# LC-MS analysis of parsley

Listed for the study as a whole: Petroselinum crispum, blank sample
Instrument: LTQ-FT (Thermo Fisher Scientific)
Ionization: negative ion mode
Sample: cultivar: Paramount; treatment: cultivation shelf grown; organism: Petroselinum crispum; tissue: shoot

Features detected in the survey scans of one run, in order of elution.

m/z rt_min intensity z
469.1199 28.15 2.6e4 -
1127.6491 28.15 2.2e4 -
675.7541 28.15 2.1e4 -
485.1877 28.18 3.6e4 1
597.2038 28.18 2.1e4 -
691.2662 28.21 4.9e4 1
553.1776 28.21 4.1e4 1
577.2174 28.21 3.2e4 -
443.1772 28.21 2.3e4 -
700.2668 28.21 2.2e4 1
253.0929 28.28 9.4e4 -
561.2009 28.28 2.7e4 -
347.0983 28.32 6.3e4 1
391.1609 28.35 7.0e4 1
435.1143 28.38 4.7e4 1
409.1350 28.38 3.8e4 1
293.0876 28.45 3.8e4 -
455.1769 28.45 3.3e4 1
249.0976 28.45 2.5e4 -
405.1404 28.49 7.6e4 -
455.1408 28.49 4.3e4 1
407.1559 28.49 2.8e4 1
295.1033 28.49 2.8e4 -
749.2368 28.53 5.0e4 1
479.1410 28.53 3.3e4 1
361.1143 28.57 5.1e4 1
345.0829 28.57 3.7e4 1
473.1517 28.57 2.1e4 -
629.2675 28.61 5.4e4 1
380.1566 28.61 3.4e4 1
253.0930 28.65 1.1e5 1
631.2105 28.65 7.9e4 1
267.1087 28.65 5.5e4 -
587.1564 28.65 4.8e4 1
356.0838 28.65 4.2e4 1
659.2781 28.65 3.2e4 -
611.1421 28.65 3.1e4 1
635.2051 28.65 2.8e4 1
501.1833 28.65 2.6e4 1
743.2628 28.65 2.6e4 -
625.2363 28.65 2.4e4 1
587.2070 28.65 2.2e4 1
617.2308 28.65 2.2e4 1
295.1037 28.69 1.2e5 1
625.1399 28.69 1.1e5 1
339.0936 28.69 8.4e4 1
919.2372 28.69 6.2e4 1
609.1661 28.69 3.9e4 1
935.1999 28.69 3.7e4 1
640.0954 28.69 3.7e4 1
427.1099 28.69 3.6e4 -
117.4385 28.69 3.5e4 -
881.2805 28.69 2.5e4 1
207.0875 28.69 2.4e4 -
601.1997 28.69 2.3e4 1
765.2685 28.73 1.1e5 1
703.2318 28.73 4.8e4 1
749.2738 28.73 4.1e4 1
639.2153 28.73 3.3e4 1
471.1725 28.76 5.4e4 1
655.2458 28.80 1.2e5 1
768.1649 28.84 7.3e4 1
407.1560 28.87 3.8e4 -
429.1616 28.87 3.0e4 -
405.1403 28.95 9.2e4 -
380.1563 28.95 3.4e4 1
345.0829 28.99 3.6e4 1
603.2145 29.03 1.2e5 1
253.0929 29.03 9.1e4 -
361.1141 29.03 8.9e4 1
625.2355 29.03 3.2e4 1
573.2044 29.07 4.6e4 1
589.2354 29.07 3.8e4 1
749.2734 29.07 2.2e4 1
405.1404 29.11 9.4e4 1
785.2730 29.11 7.4e4 1
789.3048 29.11 5.8e4 1
919.2363 29.11 2.7e4 1
640.0949 29.11 2.5e4 1
935.1989 29.11 2.1e4 1
600.2149 29.15 9.5e4 1
479.1413 29.15 3.8e4 1
697.2932 29.15 3.8e4 1
679.2131 29.15 3.2e4 1
676.1961 29.15 3.0e4 1
382.1006 29.15 3.0e4 -
585.2041 29.15 2.2e4 1
353.1454 29.19 5.6e4 1
724.2312 29.19 3.5e4 1
351.1295 29.40 7.0e4 1
455.1770 29.44 2.9e4 1
715.3028 29.47 4.1e4 1
537.1824 29.52 6.1e4 1
363.1658 29.56 5.1e4 1
497.1876 29.56 4.8e4 1
426.1616 29.56 4.5e4 1
643.2818 29.63 4.1e4 1
795.2928 29.66 3.2e4 1
514.1858 29.66 2.8e4 -
863.2461 29.77 1.1e5 1
